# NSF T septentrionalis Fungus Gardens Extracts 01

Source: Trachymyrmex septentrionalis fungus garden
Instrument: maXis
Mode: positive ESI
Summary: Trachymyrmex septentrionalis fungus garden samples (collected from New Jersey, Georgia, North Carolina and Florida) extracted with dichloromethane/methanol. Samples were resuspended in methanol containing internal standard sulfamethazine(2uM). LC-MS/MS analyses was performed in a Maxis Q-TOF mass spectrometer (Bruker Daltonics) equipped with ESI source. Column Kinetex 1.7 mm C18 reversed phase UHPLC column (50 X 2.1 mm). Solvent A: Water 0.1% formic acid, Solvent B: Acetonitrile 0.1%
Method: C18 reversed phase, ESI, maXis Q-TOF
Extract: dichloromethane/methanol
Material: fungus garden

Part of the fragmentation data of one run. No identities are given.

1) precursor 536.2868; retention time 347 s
174.055	10
191.083	9
219.150	100
220.153	22
245.094	10
247.144	61
256.146	18
290.145	22
299.143	22
303.136	10
310.161	9
316.165	14
321.127	17
327.129	10
391.226	10
416.208	15
437.226	11
477.226	14

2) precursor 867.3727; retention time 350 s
437.199	5
453.165	100
454.170	18
455.167	14

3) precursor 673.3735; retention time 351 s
177.087	10
178.093	12
207.096	15
217.162	10
240.135	12
253.142	10
283.149	9
377.327	9
395.269	8
408.999	9
437.191	100
438.033	9
438.198	10
473.172	9
475.025	8
503.810	9
538.828	10
637.666	8

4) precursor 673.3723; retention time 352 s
177.091	19
207.097	36
231.051	15
236.146	16
283.150	23
329.193	17
342.810	13
425.026	14
430.990	15
437.194	100
453.145	18
481.952	22
483.029	13
492.945	13
498.715	15
653.071	15
659.003	15
673.363	15

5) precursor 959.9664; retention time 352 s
215.091	28
353.996	31
449.186	25
482.160	28
544.560	25
583.206	31
650.287	34
662.299	100
663.296	25
665.326	29
672.344	25
686.679	36
770.084	28
771.938	39
873.434	29
888.829	25
919.091	26
934.479	31

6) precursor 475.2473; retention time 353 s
244.097	83
270.117	17
271.146	17
303.156	16
308.128	17
317.190	19
325.190	100
325.695	41
331.204	16
344.925	20
358.261	16
417.217	33
417.720	19
432.755	19
446.737	62
447.236	21
448.233	19
475.243	43

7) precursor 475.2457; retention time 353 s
200.138	8
244.092	22
254.143	11
306.208	9
324.185	16
325.190	100
325.688	43
326.193	15
331.185	24
331.697	9
335.258	8
417.215	36
417.712	7
432.732	15
446.735	43
447.234	32
447.747	10
475.246	9

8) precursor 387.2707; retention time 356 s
187.051	5
256.939	6
257.232	8
273.062	6
298.949	11
312.388	11
316.135	6
321.205	8
326.977	5
331.225	7
339.232	13
387.275	100

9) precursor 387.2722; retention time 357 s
204.926	9
282.870	9
284.047	12
289.103	10
298.929	11
313.913	15
350.759	8
359.132	18
373.127	12
387.270	100

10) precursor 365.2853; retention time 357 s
170.998	6
176.068	5
185.164	8
238.915	5
260.971	8
266.173	4
266.248	100
267.254	11
268.251	6
284.288	6
299.128	4
302.226	19
303.235	5
304.229	6
314.987	5
327.173	5
331.217	6
361.270	4

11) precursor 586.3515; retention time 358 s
210.128	14
222.127	19
238.122	100
239.125	15
290.152	4
296.165	66
297.167	16
422.245	7
440.259	15
458.266	10
470.273	5
492.290	5
510.299	23
511.301	9
528.309	80
529.313	34
570.318	13
571.324	7

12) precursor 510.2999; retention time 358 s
220.108	4
274.157	5
286.968	3
336.163	3
379.192	3
379.222	3
392.187	3
407.224	14
409.242	3
425.229	12
426.244	5
440.257	53
441.262	14
452.830	3
495.276	27
496.284	14
497.280	3
510.303	100

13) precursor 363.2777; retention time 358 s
203.112	12
242.966	11
259.159	12
262.125	11
266.068	10
266.251	100
267.254	13
275.162	14
276.140	11
286.153	14
301.177	10
302.223	11
304.218	6
308.152	9
311.924	11
323.176	9
341.036	8

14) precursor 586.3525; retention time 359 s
180.080	7
210.128	13
220.114	6
222.127	13
238.123	100
239.126	19
296.165	56
297.169	14
440.258	18
458.269	8
492.290	9
493.291	4
510.299	22
511.302	10
528.310	76
529.313	36
530.315	6
570.322	6

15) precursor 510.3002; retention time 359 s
220.112	7
240.941	2
273.152	5
367.247	2
392.203	4
393.206	4
407.225	7
408.228	9
424.234	3
425.232	7
426.237	5
439.252	2
440.257	42
441.261	9
495.278	39
496.274	8
497.281	4
510.301	100

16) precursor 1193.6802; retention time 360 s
510.287	4
608.337	100
608.585	3
609.337	36
610.330	4
611.336	3
626.348	15
627.342	9
639.017	3

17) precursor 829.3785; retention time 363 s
337.102	29
338.105	7
515.261	100
516.266	29
517.264	4

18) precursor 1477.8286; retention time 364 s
346.214	8
394.210	10
465.285	15
466.285	5
493.280	100
494.284	30
495.286	5

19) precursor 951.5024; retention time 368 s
353.230	7
365.138	6
476.251	17
489.035	8
515.260	6
604.528	10
694.975	5
831.609	6
852.442	6
892.462	12
895.511	9
921.470	7
921.523	8
922.508	8
923.513	45
924.499	32
925.513	11
951.499	100

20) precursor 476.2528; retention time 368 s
244.098	13
274.960	11
301.158	7
311.195	9
325.192	34
325.698	11
404.692	8
417.218	10
418.219	8
418.702	7
427.301	10
433.239	11
446.729	10
447.229	10
448.241	12
448.299	8
448.696	7
476.254	100

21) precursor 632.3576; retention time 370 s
181.043	19
283.159	19
340.189	23
342.167	21
358.210	20
401.095	19
436.227	23
454.236	27
468.237	18
470.267	44
514.301	28
522.303	24
540.308	44
582.319	43
594.349	20
598.343	34
600.325	22
632.358	100

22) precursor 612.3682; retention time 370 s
484.286	7
524.315	13
525.316	5
538.331	21
539.317	11
554.325	100
555.328	43
556.332	8
569.343	3

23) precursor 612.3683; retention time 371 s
454.277	4
468.285	3
484.286	9
485.280	4
524.318	21
525.319	10
538.331	27
539.303	8
540.313	4
554.326	100
555.327	38
556.329	5

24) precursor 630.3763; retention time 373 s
232.114	34
248.144	36
250.122	72
251.124	24
266.152	22
282.151	34
290.151	28
308.163	50
340.190	51
470.266	30
522.294	21
523.308	20
540.312	100
541.314	28
554.324	18
572.338	26
614.348	34
615.355	32

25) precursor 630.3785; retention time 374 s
232.109	64
248.143	28
250.120	74
266.153	33
290.152	37
308.165	59
309.171	39
340.192	91
452.271	26
470.263	28
504.299	26
540.306	100
541.316	36
542.311	19
572.339	53
573.343	19
614.346	37
615.346	32

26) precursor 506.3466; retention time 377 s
200.194	11
202.917	12
236.146	100
237.152	9
242.950	11
247.991	12
258.926	12
292.117	10
312.959	14
321.926	10
331.194	11
353.076	10
356.873	16
374.901	11
415.125	10
441.295	10
469.201	10
506.341	53

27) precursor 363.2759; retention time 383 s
276.000	10
301.771	8
302.226	100
302.743	5
303.226	34
304.212	17
304.231	14
305.216	9
306.016	9

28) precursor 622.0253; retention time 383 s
185.947	12
245.997	17
247.138	11
258.917	12
296.836	12
336.221	16
364.276	15
386.039	11
394.177	14
419.160	14
440.384	16
478.005	11
505.177	12
510.969	15
540.008	12
558.013	11
569.363	11
622.031	100

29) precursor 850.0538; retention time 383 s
243.918	8
270.961	7
293.165	8
313.982	8
462.207	14
538.424	8
555.262	8
612.377	9
627.288	7
644.434	10
657.175	7
772.622	8
806.769	9
807.997	100
808.974	10
809.017	16
811.025	8
815.418	8

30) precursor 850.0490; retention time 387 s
240.228	10
300.263	9
331.030	9
423.191	13
528.328	11
529.329	11
550.651	10
566.212	10
575.524	9
608.312	9
686.439	11
730.259	11
737.022	9
801.100	9
808.001	100
809.091	10
810.024	10
847.007	9

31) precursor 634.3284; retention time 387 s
274.184	12
287.181	13
342.817	13
343.198	16
399.145	17
432.959	14
468.168	16
488.275	35
532.302	14
546.283	15
547.253	16
585.341	16
602.235	19
616.317	13
617.314	13
631.368	19
632.380	25
634.325	100

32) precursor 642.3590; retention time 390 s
247.247	18
267.146	16
318.238	13
339.287	100
340.300	23
350.055	21
418.220	16
438.049	30
443.073	20
451.244	19
507.192	13
528.326	19
540.311	13
547.270	14
558.313	29
560.327	13
561.191	25
568.818	18

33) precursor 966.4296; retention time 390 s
270.247	16
291.135	14
356.112	20
427.132	15
437.197	26
474.222	14
523.315	16
625.199	16
644.339	13
699.437	14
701.112	15
718.858	20
746.410	17
795.073	14
808.968	17
847.398	13
922.007	21
966.424	100

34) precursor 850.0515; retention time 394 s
207.037	10
405.713	12
453.205	9
465.290	9
474.883	9
523.455	9
560.258	9
574.845	9
586.988	10
606.086	8
624.128	11
663.214	10
676.169	11
718.351	9
724.371	11
799.303	9
808.005	100
808.996	19

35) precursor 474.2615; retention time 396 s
175.157	12
199.134	14
228.105	15
241.055	10
241.130	9
254.930	8
273.114	8
298.031	8
310.283	10
326.248	7
335.183	10
388.147	8
400.176	9
417.007	6
421.108	8
474.260	100

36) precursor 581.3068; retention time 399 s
208.134	12
227.106	11
248.089	7
289.172	11
309.204	10
366.146	10
368.455	10
371.163	8
408.203	10
420.045	7
439.122	8
524.276	7
535.322	9
562.417	8
564.641	8
578.394	20
579.397	10
581.307	100

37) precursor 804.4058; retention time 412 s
212.100	12
255.170	10
280.149	48
281.155	100
385.224	15
468.895	12
480.155	11
484.835	12
498.369	20
502.324	16
515.261	15
525.921	15
593.276	13
609.066	11
620.318	12
721.034	10
783.496	11
785.865	12

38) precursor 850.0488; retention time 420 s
274.048	12
299.262	15
300.277	14
302.202	12
313.276	20
410.834	14
433.163	16
468.313	13
472.936	13
524.174	12
539.180	13
594.021	13
596.032	19
808.008	100
811.292	12
815.054	13
821.527	13
832.480	14

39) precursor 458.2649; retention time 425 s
231.118	5
243.208	6
266.099	7
269.287	3
270.304	3
284.939	6
301.935	7
339.828	5
345.231	6
351.079	6
359.265	8
379.118	6
407.206	6
421.290	4
439.251	4
455.229	8
458.263	100

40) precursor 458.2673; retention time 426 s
219.087	11
224.123	11
252.086	9
269.159	15
272.916	10
304.198	9
315.176	10
323.819	12
325.266	13
345.243	12
377.270	13
378.008	12
381.191	9
437.194	11
440.322	9
455.254	9
456.245	15
458.263	100

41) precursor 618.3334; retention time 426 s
223.127	14
234.128	13
236.145	17
237.151	9
274.165	9
276.917	9
279.231	8
294.186	26
295.186	30
310.182	11
311.925	9
328.144	100
329.153	18
330.147	30
345.233	11
449.182	10
506.303	9
529.045	8

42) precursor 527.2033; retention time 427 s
215.126	9
247.141	7
255.231	7
294.911	11
329.175	6
342.309	7
360.191	9
373.008	8
375.884	11
381.184	10
391.164	6
391.831	5
404.117	7
437.322	6
447.991	10
463.262	5
504.316	7
527.203	100

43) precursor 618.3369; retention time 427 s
184.165	14
199.108	18
245.171	22
294.186	61
295.198	15
310.196	23
323.253	20
328.146	100
329.146	34
330.139	32
331.140	16
331.220	16
372.031	15
412.259	14
417.326	18
462.712	14
554.327	26
564.395	17

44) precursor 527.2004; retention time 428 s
184.073	7
185.073	6
191.117	9
201.125	10
216.146	10
308.013	11
368.963	8
381.164	8
393.314	8
415.139	5
442.051	7
464.168	4
465.528	5
505.866	4
527.207	100

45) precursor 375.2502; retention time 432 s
191.105	6
228.904	7
235.146	3
249.109	7
287.017	5
295.205	5
299.134	4
311.314	7
315.670	7
322.213	5
331.215	5
337.195	5
349.177	5
355.237	5
359.166	5
368.353	4
369.352	5
375.249	100

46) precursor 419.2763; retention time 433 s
188.129	6
244.083	4
291.050	11
293.136	5
297.217	5
328.303	5
333.166	4
334.231	3
334.937	2
339.213	5
358.176	5
374.942	3
393.187	4
419.274	100

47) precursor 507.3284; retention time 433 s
184.071	6
230.879	5
236.146	6
237.113	7
277.014	8
291.147	8
304.934	5
306.148	5
404.257	6
407.209	5
438.069	5
448.196	6
476.276	5
497.129	5
505.281	8
505.323	8
505.770	23
507.329	100

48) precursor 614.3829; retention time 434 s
188.941	16
206.107	16
236.140	25
266.153	48
302.148	16
324.195	64
325.196	36
410.255	16
486.292	17
494.318	19
495.320	16
524.313	100
525.326	30
546.335	22
556.344	26
582.360	49
598.352	43
599.353	17

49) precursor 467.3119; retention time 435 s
196.924	13
219.137	11
278.804	12
284.155	7
298.055	10
308.948	12
318.212	9
346.211	10
369.280	12
375.180	8
405.246	7
413.796	13
431.362	8
434.172	9
457.653	20
464.307	21
465.228	10
467.309	100

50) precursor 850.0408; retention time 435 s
232.210	8
271.175	11
299.258	15
313.283	7
331.223	8
432.973	8
484.830	7
523.472	9
540.916	7
575.502	22
578.967	9
626.237	7
717.446	8
745.505	10
761.465	7
808.000	100
808.989	13
817.995	9

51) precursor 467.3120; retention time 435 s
229.887	4
230.083	4
233.066	5
252.911	6
253.043	4
260.167	4
267.978	6
308.858	7
321.831	4
337.101	5
342.933	4
374.945	4
406.882	5
449.179	5
449.300	16
450.297	5
464.308	18
467.312	100

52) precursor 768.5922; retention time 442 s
184.072	26
236.148	58
358.905	20
456.369	30
474.376	81
475.380	20
494.341	21
494.388	17
512.362	25
513.360	21
521.128	17
540.471	17
579.525	23
631.563	17
734.595	100
735.597	42
750.600	56
751.589	36

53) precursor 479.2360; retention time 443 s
184.071	10
213.074	11
247.141	11
263.123	100
264.136	17
310.126	45
311.131	10
314.930	9
320.858	9
365.299	10
385.232	61
386.240	9
387.212	14
388.219	19
402.996	9
419.234	16
432.235	24
441.296	12

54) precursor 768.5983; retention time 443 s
184.075	31
185.077	13
324.829	16
344.251	13
415.723	14
474.376	47
475.383	21
498.206	15
556.415	13
628.474	21
708.589	16
732.571	22
734.608	48
735.599	30
736.596	17
750.579	100
751.592	52
752.609	18

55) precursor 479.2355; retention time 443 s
210.108	7
222.068	9
238.950	7
249.180	7
263.123	100
264.129	19
265.109	22
266.085	9
310.128	22
361.999	7
366.987	7
373.005	7
385.232	37
386.237	15
388.226	8
432.235	12
434.220	7
464.276	10

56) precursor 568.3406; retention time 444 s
189.135	9
208.103	14
216.073	6
235.142	9
236.144	6
239.182	8
260.141	7
263.146	9
273.182	7
278.154	100
279.154	21
296.219	6
433.312	7
464.260	7
480.297	8
524.307	10
525.323	7
552.311	8

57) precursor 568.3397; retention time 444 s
206.092	9
207.251	7
261.152	8
265.119	7
271.154	9
278.153	100
279.162	33
280.158	16
297.186	9
298.078	8
341.304	7
371.048	8
418.852	7
433.311	17
479.354	8
524.311	9
525.303	16
565.366	20

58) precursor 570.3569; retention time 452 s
182.109	6
190.126	7
201.126	6
222.131	41
223.134	7
224.141	10
280.170	100
281.171	20
282.182	6
333.239	7
440.262	6
442.273	8
494.304	6
512.318	26
513.314	8
535.343	6
554.327	43
555.329	17

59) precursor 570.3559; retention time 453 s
207.096	9
222.124	58
223.134	33
237.149	8
265.105	8
280.169	100
281.170	24
296.184	8
404.982	10
442.275	15
471.318	9
482.307	14
494.348	8
503.301	8
512.315	48
513.320	20
554.330	56
555.341	21

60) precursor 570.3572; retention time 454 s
210.128	4
222.128	89
223.130	16
224.139	7
280.169	100
281.174	15
332.199	4
424.267	4
425.267	4
442.288	13
443.276	5
494.300	8
512.314	67
513.320	24
514.323	6
554.325	32
555.327	19
556.335	4

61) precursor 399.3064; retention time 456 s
250.138	14
273.222	8
276.235	9
294.344	12
300.274	10
315.045	8
317.169	8
327.346	8
343.210	10
382.331	5
383.159	9
399.306	100

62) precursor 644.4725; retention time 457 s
192.105	9
236.156	9
278.112	10
287.129	12
347.108	8
386.309	11
388.231	18
394.083	14
399.359	9
406.241	23
421.346	9
474.383	58
476.302	8
483.305	10
570.221	9
588.380	10
626.472	19
644.469	100

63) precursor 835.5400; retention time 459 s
221.229	17
237.217	11
239.236	12
283.018	13
303.038	11
313.276	12
377.229	14
377.265	12
402.226	12
455.032	12
483.292	14
573.476	15
575.504	100
576.508	42
577.510	36
596.170	11
710.090	17
820.645	14

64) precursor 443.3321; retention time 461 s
189.130	18
233.161	18
241.120	12
259.860	15
267.131	11
270.116	11
276.248	11
291.212	9
318.061	15
320.199	10
335.165	12
379.298	12
380.317	15
383.001	20
391.300	10
398.171	10
421.304	11
443.336	100

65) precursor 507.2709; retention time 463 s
229.074	2
236.152	3
239.147	3
258.227	2
293.191	3
317.174	3
331.200	2
334.236	3
359.184	6
360.185	3
417.213	3
477.258	2
479.901	4
488.328	4
489.385	3
504.316	2
505.341	2
507.270	100

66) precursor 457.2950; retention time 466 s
185.132	9
219.112	9
220.946	14
241.238	12
257.155	9
257.208	15
316.887	10
355.207	8
370.001	12
381.352	9
385.865	9
398.280	8
401.190	9
405.265	11
424.254	8
428.279	7
455.203	8
457.290	100

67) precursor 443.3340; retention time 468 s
203.108	12
207.139	12
229.163	17
248.156	8
260.172	9
271.234	7
275.241	9
277.188	6
362.827	5
375.331	16
380.296	9
399.284	9
405.207	14
426.368	9
441.243	13
443.333	100

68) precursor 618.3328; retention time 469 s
173.132	9
182.116	9
242.165	11
270.110	16
322.211	14
328.148	100
329.155	13
330.147	52
408.204	8
432.991	10
502.390	14
560.284	10
602.300	35
603.303	14
604.301	9
606.315	14
615.402	11
618.342	8

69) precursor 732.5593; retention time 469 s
184.083	17
208.130	10
292.101	6
314.277	7
324.164	8
378.889	7
422.671	7
452.343	7
472.360	9
512.225	7
567.300	7
591.539	100
592.538	48
593.904	8
668.263	7
698.539	7
729.505	9
730.558	9

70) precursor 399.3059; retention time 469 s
182.069	22
199.963	9
203.059	5
251.196	9
257.159	10
259.109	8
272.091	13
280.918	8
283.158	11
312.222	10
359.188	6
394.252	8
397.317	9
399.309	100

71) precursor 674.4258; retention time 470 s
199.151	23
201.168	15
207.020	15
213.159	19
227.182	15
241.189	17
247.241	15
253.194	37
275.193	16
278.083	40
281.223	15
295.239	27
309.259	23
334.910	16
379.336	100
380.349	31
390.238	19
456.372	15

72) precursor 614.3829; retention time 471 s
234.127	100
235.128	11
236.148	19
248.146	17
259.136	14
274.155	11
292.169	46
324.199	38
328.142	14
376.237	14
454.268	14
494.331	12
506.282	13
506.309	10
524.318	33
598.350	48
599.357	42
600.329	12

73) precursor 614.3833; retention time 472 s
234.130	100
235.133	23
250.114	14
266.153	16
292.170	49
293.169	16
294.175	11
324.198	43
454.284	26
474.376	12
506.301	21
524.315	60
564.351	13
566.337	13
598.346	76
599.355	31
600.355	12
611.369	12

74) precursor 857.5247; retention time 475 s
283.018	100
303.036	12
407.270	15
409.256	11
425.891	12
431.292	13
433.310	15
449.222	16
475.368	13
518.266	15
575.491	28
577.507	12
584.779	12
591.272	15
609.807	12
623.488	11
780.471	11
854.451	24
